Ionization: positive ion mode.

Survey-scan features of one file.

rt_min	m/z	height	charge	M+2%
4.06	806.195	3.1e3	-	-
4.07	480.278	7.4e3	1	-
4.07	538.276	6.5e3	1	-
4.08	236.999	3.2e3	-	-
4.10	427.268	8.2e3	1	-
4.13	231.907	7.0e3	-	-
4.13	296.117	5.8e3	-	-
4.13	299.112	1.1e4	1	-
4.14	833.466	1.4e4	2	-
4.14	833.215	6.9e3	1	-
4.15	833.719	1.3e4	-	-
4.17	272.936	1.0e4	-	-
4.17	272.933	1.1e4	-	-
4.17	375.232	4.0e3	-	-
4.20	213.146	5.2e3	-	-
4.21	861.987	1.1e4	-	-
4.21	861.738	1.0e4	2	-
4.21	471.183	6.9e3	1	-
4.21	257.979	6.4e3	-	-
4.21	861.484	5.5e3	-	-
4.22	282.907	4.6e3	-	-
4.23	357.136	4.4e3	-	-
4.24	274.968	2.9e3	-	-
4.24	829.964	6.1e3	2	-
4.24	829.710	2.9e3	2	-
4.25	282.903	4.7e3	-	-
4.26	307.180	8.4e3	1	-
4.26	314.136	6.2e3	1	-
4.26	760.575	5.2e3	-	-
4.27	292.073	4.7e3	-	-
4.27	356.077	3.9e3	-	-
4.27	472.135	3.4e3	-	-
4.28	470.137	4.4e3	-	-
4.28	219.899	3.9e3	-	-
4.28	290.074	1.0e4	1	-
4.28	439.165	5.3e3	-	-
4.29	147.035	2.9e3	-	-
4.30	202.215	1.3e4	1	-
4.30	282.907	5.1e3	-	-
4.31	245.138	5.7e3	-	-
4.31	369.194	5.0e3	-	-
4.31	858.482	4.1e3	-	-
4.31	858.231	3.5e3	2	-
4.32	245.135	6.2e3	-	-
4.34	272.933	1.0e4	-	-
4.34	257.979	6.4e3	-	-
4.35	221.160	3.2e3	-	-
4.35	249.918	2.9e3	-	-
4.35	262.236	7.8e3	-	-
4.38	504.262	1.7e4	1	-
4.38	488.294	1.1e4	1	12
4.38	448.305	3.3e3	-	-
4.38	886.502	2.8e3	2	-
4.38	252.636	1.4e4	2	-
4.38	337.250	3.6e3	1	-
4.39	219.899	4.3e3	-	-
4.40	245.138	9.6e3	-	-
4.40	163.074	4.7e3	-	-
4.40	323.079	3.3e3	-	-
4.40	226.215	3.2e3	-	-
4.40	246.151	1.0e4	1	-
4.40	257.975	5.9e3	-	-
4.40	244.229	3.3e3	-	-
4.41	216.098	3.3e3	-	-
4.41	416.246	3.1e3	-	-
4.41	229.140	2.8e3	-	-
4.42	282.903	4.9e3	-	-
4.42	236.999	3.5e3	-	-
4.43	210.186	3.1e3	-	-
4.44	260.925	3.6e3	-	-
4.45	187.055	3.3e3	-	-
4.45	330.197	3.1e3	-	-
4.47	538.250	1.6e4	1	8
4.47	522.277	4.7e3	1	17
4.48	282.907	4.9e3	-	-
4.51	192.137	3.3e3	-	-
4.51	316.055	1.6e4	-	-
4.51	273.955	1.2e4	-	-
4.51	188.919	1.2e4	-	-
4.51	280.098	8.5e3	-	-
4.51	231.907	7.9e3	-	-
4.51	151.035	7.7e3	-	-
4.52	90.526	5.9e3	-	-
4.53	274.965	3.0e3	-	-
4.54	181.122	7.1e3	-	-
4.54	353.146	3.0e3	-	-
4.55	257.979	6.0e3	-	-
4.56	260.925	3.4e3	-	-
4.56	557.218	3.2e3	-	-
4.59	282.903	4.9e3	-	-
4.59	259.094	3.3e3	-	-
4.60	287.173	1.2e4	1	-
4.60	257.975	5.9e3	-	-
4.61	265.193	3.9e3	-	-
4.62	128.951	1.5e4	-	-
4.62	367.135	1.0e4	1	-
4.62	156.041	5.9e3	-	-
4.64	250.177	1.4e4	1	-
4.67	279.092	1.1e4	1	-
4.68	362.192	5.6e3	-	-
4.68	301.075	4.6e3	-	-
4.70	271.188	1.1e4	1	-
4.71	247.176	5.5e3	-	-
4.72	344.211	4.9e3	1	-
4.72	605.551	4.7e3	-	-
4.72	249.918	3.0e3	-	-
4.73	308.125	6.1e3	-	-
4.74	168.023	3.9e3	-	-
4.75	418.261	7.3e3	1	-
4.75	176.554	3.8e3	-	-
4.76	165.046	4.5e3	2	-
4.76	790.556	3.4e3	-	-
4.76	147.035	3.4e3	-	-
4.78	257.979	5.7e3	-	-
4.78	171.992	5.0e3	-	-
4.78	359.290	8.2e3	1	-
4.78	260.166	3.5e3	-	-
4.79	82.014	4.6e3	-	-
4.80	261.110	3.8e3	-	-
4.80	169.976	3.3e3	-	-
4.81	169.045	5.9e3	-	-
4.82	257.975	5.5e3	-	-
4.82	56.966	2.9e3	-	-
4.83	353.156	4.8e3	-	-
4.83	282.903	4.7e3	-	-
4.83	219.896	4.7e3	-	-
4.84	418.260	6.0e3	1	-
4.85	272.933	1.1e4	-	-
4.85	231.907	7.0e3	-	-
4.86	239.966	1.3e4	-	-
4.86	309.130	1.1e4	1	-
4.86	475.241	4.5e3	-	-
4.86	365.277	3.0e3	-	-
4.87	255.157	5.0e3	-	-
4.89	350.136	3.1e3	-	-
4.90	257.975	5.4e3	-	-
4.90	171.137	3.7e3	-	-
4.90	256.263	3.1e3	-	-
4.90	265.153	3.0e3	2	-
4.90	488.268	1.1e4	1	-
4.90	472.300	8.5e3	1	-
4.90	432.308	6.9e3	1	-
4.90	244.638	3.6e3	2	-
4.91	288.291	3.8e3	-	-
4.91	245.914	2.8e3	-	-
4.92	208.943	5.4e3	-	-
4.93	282.907	4.8e3	-	-
4.93	185.115	4.5e3	-	-
4.93	176.971	3.5e3	-	-
4.94	185.022	5.0e3	-	-
4.94	215.092	5.0e3	-	-
4.95	257.979	5.5e3	-	-
4.96	344.219	3.4e3	-	-
4.97	90.506	4.8e3	-	-
4.97	236.999	3.8e3	-	-
4.98	149.022	2.9e3	-	-
4.98	245.080	6.3e3	-	-
4.98	358.227	3.6e3	-	-
4.98	261.110	3.4e3	-	-
4.99	288.291	6.3e3	-	-
4.99	385.305	9.0e3	1	-
4.99	231.907	6.6e3	-	-
5.00	790.555	3.5e3	-	-
5.00	282.903	4.9e3	-	-
5.01	472.302	3.7e3	1	-
5.01	88.953	2.0e4	-	-
5.01	198.940	1.5e4	-	-
5.01	318.877	1.2e4	-	-
5.01	231.910	1.0e4	-	-
5.01	77.038	3.3e3	-	-
5.01	200.938	3.0e3	-	-
5.01	149.955	2.9e3	-	-
5.02	184.002	1.5e4	-	-
5.02	239.966	1.3e4	-	-
5.02	158.960	1.1e4	-	-
5.02	488.268	5.0e3	1	-
5.02	432.313	4.6e3	1	-
5.02	129.979	3.9e3	-	-
5.02	247.891	2.8e3	-	-
5.02	255.945	2.2e4	-	-
5.03	254.249	3.4e3	-	-
5.04	272.257	5.1e3	1	-
5.05	199.186	4.7e3	-	-
5.05	260.238	3.1e3	-	-
5.07	257.975	5.3e3	-	-
5.08	603.533	3.8e3	1	-
5.10	288.291	2.0e4	1	-
5.10	443.232	7.3e3	1	-
5.10	282.903	4.9e3	-	-
5.10	219.899	4.2e3	-	-
5.10	260.925	3.9e3	-	-
5.11	244.264	3.8e3	-	-
5.11	537.204	1.7e4	1	8
5.11	535.205	1.5e4	1	-
5.11	318.107	9.4e3	1	51
5.11	538.205	3.8e3	1	-
5.12	231.907	6.6e3	-	-
5.12	249.918	3.0e3	-	-
5.16	254.246	7.3e3	1	-
5.17	185.115	5.2e3	-	-
5.17	348.988	5.0e3	-	-
5.17	348.213	4.6e3	1	-
5.17	329.003	3.3e3	-	-
5.17	251.000	2.9e3	-	-
5.17	350.986	4.7e3	-	-
5.17	327.008	3.1e3	-	-
5.19	272.933	1.1e4	-	-
5.19	419.240	3.1e3	1	-
5.20	256.299	7.2e3	1	-
5.21	257.979	5.5e3	-	-
5.21	219.896	4.2e3	-	-
5.22	167.549	3.7e3	-	-
5.23	261.110	3.3e3	-	-
5.23	228.267	4.7e3	1	-
5.24	134.117	9.1e3	-	-
5.25	257.975	5.4e3	-	-
5.25	282.903	4.7e3	-	-
5.28	238.216	5.0e3	-	-
5.28	216.950	3.6e3	-	-
5.29	839.662	2.9e3	-	-
5.29	839.461	3.0e3	-	-
5.32	219.896	4.1e3	-	-
5.32	369.351	3.4e3	-	-
5.32	174.127	2.1e4	1	-
5.33	209.191	4.5e3	1	-
5.34	298.272	5.5e3	-	-
5.35	369.310	5.5e3	1	-
5.35	168.027	3.9e3	-	-
5.35	324.236	6.4e3	1	-
5.36	282.903	4.9e3	-	-
5.36	272.933	1.0e4	-	-
5.38	261.110	2.9e3	-	-
5.40	256.954	4.6e3	-	-
5.41	453.168	7.2e3	1	9
5.41	437.192	2.1e4	1	4
5.41	257.975	5.0e3	-	-
5.41	218.151	4.4e3	-	-
5.42	415.211	6.7e3	1	-
5.42	217.104	3.2e3	-	-
5.43	514.317	3.9e3	1	-
5.44	362.173	5.8e3	1	-
5.45	238.112	1.5e4	2	-
5.45	159.076	5.8e3	-	-
5.45	307.128	5.4e3	1	-
5.45	268.264	4.8e3	1	-
5.45	521.218	3.6e3	1	-
5.45	229.139	3.0e3	-	-
5.45	325.138	6.6e3	1	-
5.45	482.320	4.6e3	1	-
5.47	301.132	3.3e3	-	-
5.49	337.233	5.1e3	-	-
5.49	345.165	3.9e3	-	-
5.49	226.145	3.7e3	-	-
5.50	293.208	9.4e3	-	-
5.50	395.325	6.1e3	-	-
5.50	217.104	2.9e3	-	-
5.50	468.309	8.9e3	1	-
5.50	435.317	3.0e3	1	-
5.51	603.532	4.4e3	1	-
5.51	225.090	3.5e3	-	-
5.51	311.146	2.9e3	-	-
5.51	88.953	1.7e4	-	-
5.51	318.879	1.2e4	-	-
5.51	188.919	1.1e4	-	-
5.51	345.880	7.3e3	-	-
5.51	273.955	5.8e3	-	-
5.51	100.113	4.1e3	-	-
5.51	77.038	3.5e3	-	-
5.52	539.209	1.4e4	1	5
5.52	457.234	3.6e3	-	-
5.54	219.899	4.0e3	-	-
5.54	531.266	3.3e3	1	-
5.55	258.281	4.5e3	-	-
5.55	272.200	1.5e4	-	-
5.55	231.907	6.5e3	-	-
5.55	256.168	4.9e3	-	-
5.55	219.896	3.8e3	-	-
5.57	288.200	1.4e4	1	-
5.58	257.979	5.2e3	-	-
5.59	261.110	3.0e3	-	-
5.59	282.903	5.0e3	-	-
5.59	219.896	3.9e3	-	-
5.59	217.101	2.9e3	-	-
5.60	455.384	1.4e4	1	-
5.61	375.212	3.3e3	1	-
5.62	382.317	1.1e4	1	-
5.62	175.133	6.6e3	1	-
5.62	614.329	3.7e3	-	-
5.62	73.532	3.5e3	-	-
5.62	552.261	5.0e3	1	-
5.62	217.104	3.2e3	-	-
5.63	253.633	1.2e4	2	-
5.63	492.308	6.6e3	1	-
5.63	295.609	2.9e3	2	-
5.63	321.133	5.2e3	1	-
5.63	149.060	2.9e3	-	-
5.64	282.277	3.0e3	-	-
5.64	272.933	9.8e3	-	-
5.64	263.201	5.1e3	-	-
5.65	399.769	3.1e3	2	-
5.65	229.142	3.1e3	-	-
5.66	452.277	4.9e3	1	-
5.66	257.975	4.4e3	-	-
5.67	500.276	4.0e3	1	-
5.68	384.294	3.3e3	1	-
5.68	389.250	2.8e3	-	-
5.68	350.254	6.5e3	-	-
5.68	231.910	5.7e3	-	-
5.69	542.324	1.6e4	1	5
5.69	516.307	1.1e4	1	-
5.69	578.276	6.9e3	1	10
5.69	290.640	4.6e3	2	-
5.69	308.615	4.1e3	2	-
5.69	437.188	3.2e3	-	-
5.70	282.903	4.9e3	-	-
5.71	790.555	4.3e3	-	-
5.72	485.334	2.9e3	1	-
5.73	219.896	3.3e3	-	-
5.73	231.907	5.7e3	-	-
5.74	278.638	5.8e3	-	-
5.74	300.289	1.4e4	1	-
5.74	272.933	8.9e3	-	-
5.74	149.060	8.4e3	-	-
5.74	266.284	6.3e3	1	-
5.74	285.297	3.1e3	-	-
5.75	322.271	4.5e3	-	-
5.75	496.266	4.2e3	1	-
5.76	445.338	4.1e3	1	-
5.76	229.139	3.4e3	-	-
5.76	219.899	3.3e3	-	-
5.76	237.002	2.8e3	-	-
5.76	393.261	5.7e3	-	-
5.77	416.338	7.4e3	-	-
5.77	447.181	5.1e3	-	-
5.77	354.282	4.2e3	-	-
5.77	311.259	4.2e3	1	-
5.78	245.615	5.9e3	2	-
5.78	490.222	5.8e3	1	-
5.78	474.256	5.4e3	-	-
5.78	603.536	4.1e3	-	-
5.79	434.267	4.1e3	1	-
5.80	308.617	1.7e4	2	-
5.80	595.264	1.2e4	1	-
5.80	258.650	9.2e3	2	-
5.80	494.727	7.8e3	-	-
5.80	513.296	7.2e3	2	-
5.80	300.627	6.8e3	1	-
5.80	476.312	6.7e3	1	-
5.80	562.299	5.7e3	1	23
5.80	532.276	5.6e3	1	-
5.80	457.232	4.3e3	1	-
5.81	317.111	4.5e3	-	-
5.81	258.130	2.9e3	-	-
5.81	601.280	2.9e3	-	-
5.81	317.607	2.9e3	-	-
5.82	688.343	4.5e3	1	-
5.82	165.987	3.2e3	-	-
5.82	229.142	2.9e3	-	-
5.83	482.325	6.9e3	-	-
5.83	373.312	4.3e3	-	-
5.83	372.310	1.9e4	1	-
5.83	255.193	1.8e4	-	-
5.83	640.343	7.0e3	1	-
5.84	258.278	7.4e3	1	-
5.84	125.087	3.0e3	-	-
5.84	219.896	2.9e3	-	-
5.84	664.345	1.5e4	1	8
5.84	304.301	9.2e3	1	-
5.84	277.236	8.2e3	-	-
5.84	351.649	3.2e3	2	-
5.85	218.151	3.7e3	-	-
5.85	322.295	3.7e3	-	-
5.85	229.139	3.2e3	-	-
5.85	659.245	3.1e3	1	-
5.86	343.245	2.0e4	1	-
5.86	321.261	1.3e4	-	-
5.86	61.008	6.5e3	-	-
5.86	236.999	3.3e3	-	-
5.86	511.158	1.5e4	1	-
5.86	527.131	8.6e3	1	14
5.87	256.299	4.8e3	1	-
5.87	325.197	3.6e3	-	-
5.87	546.285	3.8e3	1	-
5.87	437.190	3.3e3	-	-
5.87	219.899	3.1e3	-	-
5.88	478.292	1.4e4	1	6
5.89	302.305	1.0e4	1	-
5.89	284.295	3.1e3	-	-
5.90	355.208	3.8e3	1	-
5.90	165.987	3.1e3	-	-
5.90	415.353	1.9e4	1	-
5.90	361.272	1.2e4	-	-
5.90	270.622	4.0e3	2	-
5.90	540.241	3.7e3	1	-
5.91	568.337	1.6e4	-	-
5.91	321.623	9.2e3	2	-
5.91	497.198	4.2e3	1	-
5.91	604.292	1.7e4	1	-
5.91	520.575	1.3e4	-	-
5.91	271.660	6.7e3	2	-
